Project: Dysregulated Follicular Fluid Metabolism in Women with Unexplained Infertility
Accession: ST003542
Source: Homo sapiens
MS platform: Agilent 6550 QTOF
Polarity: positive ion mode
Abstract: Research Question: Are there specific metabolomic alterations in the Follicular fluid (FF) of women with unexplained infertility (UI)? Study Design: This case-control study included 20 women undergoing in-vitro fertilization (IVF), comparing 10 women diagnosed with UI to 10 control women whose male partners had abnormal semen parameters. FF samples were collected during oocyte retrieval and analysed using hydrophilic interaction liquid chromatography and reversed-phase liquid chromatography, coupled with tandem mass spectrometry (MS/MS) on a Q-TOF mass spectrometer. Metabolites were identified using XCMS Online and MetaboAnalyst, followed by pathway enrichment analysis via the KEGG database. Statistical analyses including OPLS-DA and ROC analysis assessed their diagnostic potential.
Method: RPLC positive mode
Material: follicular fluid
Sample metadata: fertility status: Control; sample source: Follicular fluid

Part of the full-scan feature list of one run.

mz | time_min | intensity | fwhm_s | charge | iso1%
523.2695 | 6.17 | 3.8e3 | 19 | - | -
187.1085 | 6.17 | 3.5e3 | 204 | - | -
263.1588 | 6.17 | 3.0e3 | 77 | - | -
442.3103 | 6.17 | 3.0e3 | 28 | - | -
259.1287 | 6.17 | 3.0e3 | 23 | - | -
404.2571 | 6.17 | 2.9e3 | 13 | - | -
291.1536 | 6.17 | 2.4e3 | 58 | - | -
330.2220 | 6.22 | 1.2e4 | 38 | - | -
136.1102 | 6.22 | 7.9e3 | 22 | - | -
414.2651 | 6.22 | 7.9e3 | 13 | - | -
643.3715 | 6.22 | 7.8e3 | 16 | - | -
331.0385 | 6.22 | 7.6e3 | 28 | - | -
376.0954 | 6.22 | 7.3e3 | 32 | - | -
265.1030 | 6.22 | 5.9e3 | 58 | - | -
307.1497 | 6.22 | 5.6e3 | 25 | - | -
149.0575 | 6.22 | 5.1e3 | 71 | - | -
503.3146 | 6.22 | 5.1e3 | 22 | - | -
284.9972 | 6.22 | 5.1e3 | 25 | - | -
353.0203 | 6.22 | 5.0e3 | 29 | - | -
197.1500 | 6.22 | 4.8e3 | 43 | - | -
149.1051 | 6.22 | 4.6e3 | 16 | - | -
137.0578 | 6.22 | 4.4e3 | 211 | - | -
334.0960 | 6.22 | 3.8e3 | 27 | - | -
499.3669 | 6.22 | 3.4e3 | 19 | - | -
247.1639 | 6.22 | 2.8e3 | 22 | - | -
343.2407 | 6.22 | 2.7e3 | 19 | - | -
328.2073 | 6.22 | 2.7e3 | 23 | - | -
255.1910 | 6.22 | 2.6e3 | 16 | - | -
491.2504 | 6.28 | 1.3e4 | 25 | 1 | 41
329.2065 | 6.28 | 8.4e3 | 32 | - | -
293.1050 | 6.28 | 7.5e3 | 22 | - | -
348.2207 | 6.28 | 6.7e3 | 45 | - | -
229.0840 | 6.28 | 6.4e3 | 25 | - | -
309.2005 | 6.28 | 6.2e3 | 33 | - | -
514.3201 | 6.28 | 5.8e3 | 19 | - | -
502.2968 | 6.28 | 5.5e3 | 19 | - | -
296.2141 | 6.28 | 5.0e3 | 38 | - | -
237.1805 | 6.28 | 4.8e3 | 38 | - | -
191.1402 | 6.28 | 4.6e3 | 130 | - | -
138.1257 | 6.28 | 4.3e3 | 13 | - | -
307.1831 | 6.28 | 3.9e3 | 80 | - | -
207.1345 | 6.28 | 3.7e3 | 142 | - | -
515.2886 | 6.28 | 3.6e3 | 16 | - | -
217.1188 | 6.28 | 3.2e3 | 122 | - | -
436.2443 | 6.28 | 3.2e3 | 42 | - | -
414.2979 | 6.28 | 2.7e3 | 26 | - | -
446.2910 | 6.33 | 1.5e4 | 16 | 1 | 22
278.1811 | 6.33 | 1.5e4 | 42 | 2 | 31
167.0794 | 6.33 | 1.4e4 | 21 | - | -
469.3203 | 6.33 | 1.0e4 | 26 | 1 | 39
435.3266 | 6.33 | 9.8e3 | 12 | - | -
403.1701 | 6.33 | 8.8e3 | 48 | - | -
385.1588 | 6.33 | 8.6e3 | 48 | - | -
362.2485 | 6.33 | 8.5e3 | 22 | - | -
452.2585 | 6.33 | 8.1e3 | 29 | 1 | 42
273.1804 | 6.33 | 7.0e3 | 26 | - | -
511.2818 | 6.33 | 6.6e3 | 12 | - | -
451.2446 | 6.33 | 6.5e3 | 16 | - | -
371.2706 | 6.33 | 5.7e3 | 39 | - | -
227.1722 | 6.33 | 4.8e3 | 12 | - | -
337.2164 | 6.33 | 4.5e3 | 16 | - | -
262.2331 | 6.33 | 3.9e3 | 36 | - | -
583.3142 | 6.33 | 3.8e3 | 16 | - | -
354.2196 | 6.33 | 3.5e3 | 13 | - | -
301.0706 | 6.33 | 3.4e3 | 12 | - | -
375.1801 | 6.33 | 3.3e3 | 23 | - | -
349.1927 | 6.33 | 3.2e3 | 27 | - | -
257.1138 | 6.33 | 3.0e3 | 16 | - | -
181.1555 | 6.33 | 2.9e3 | 35 | - | -
424.2276 | 6.33 | 2.7e3 | 29 | - | -
286.2322 | 6.33 | 2.5e3 | 29 | - | -
259.1664 | 6.33 | 2.4e3 | 39 | - | -
384.2674 | 6.38 | 1.3e4 | 23 | - | -
362.7539 | 6.38 | 7.6e3 | 30 | 2 | 70
267.1908 | 6.38 | 6.5e3 | 38 | - | -
357.2542 | 6.38 | 6.3e3 | 26 | - | -
336.2131 | 6.38 | 4.8e3 | 70 | - | -
339.1732 | 6.38 | 4.1e3 | 19 | - | -
365.2141 | 6.38 | 4.1e3 | 23 | - | -
283.1837 | 6.38 | 4.1e3 | 46 | - | -
377.1877 | 6.38 | 3.9e3 | 21 | - | -
143.9967 | 6.38 | 3.8e3 | 415 | - | -
150.1258 | 6.38 | 3.3e3 | 19 | - | -
371.1896 | 6.38 | 3.3e3 | 21 | - | -
441.1345 | 6.38 | 3.0e3 | 16 | - | -
205.1548 | 6.38 | 3.0e3 | 35 | - | -
353.2066 | 6.43 | 1.3e4 | 23 | - | -
588.3512 | 6.43 | 1.0e4 | 14 | - | -
465.2613 | 6.43 | 9.4e3 | 16 | - | -
376.2790 | 6.43 | 8.5e3 | 19 | 1 | 31
449.2624 | 6.43 | 7.4e3 | 14 | - | -
256.8469 | 6.43 | 6.6e3 | 22 | - | -
269.1893 | 6.43 | 5.4e3 | 29 | - | -
493.2645 | 6.43 | 5.3e3 | 19 | - | -
521.2827 | 6.43 | 5.2e3 | 19 | - | -
490.2006 | 6.43 | 4.8e3 | 26 | - | -
469.1765 | 6.43 | 4.7e3 | 64 | - | -
661.4365 | 6.43 | 4.4e3 | 16 | - | -
193.1545 | 6.43 | 3.7e3 | 93 | - | -
420.1962 | 6.43 | 3.5e3 | 26 | - | -
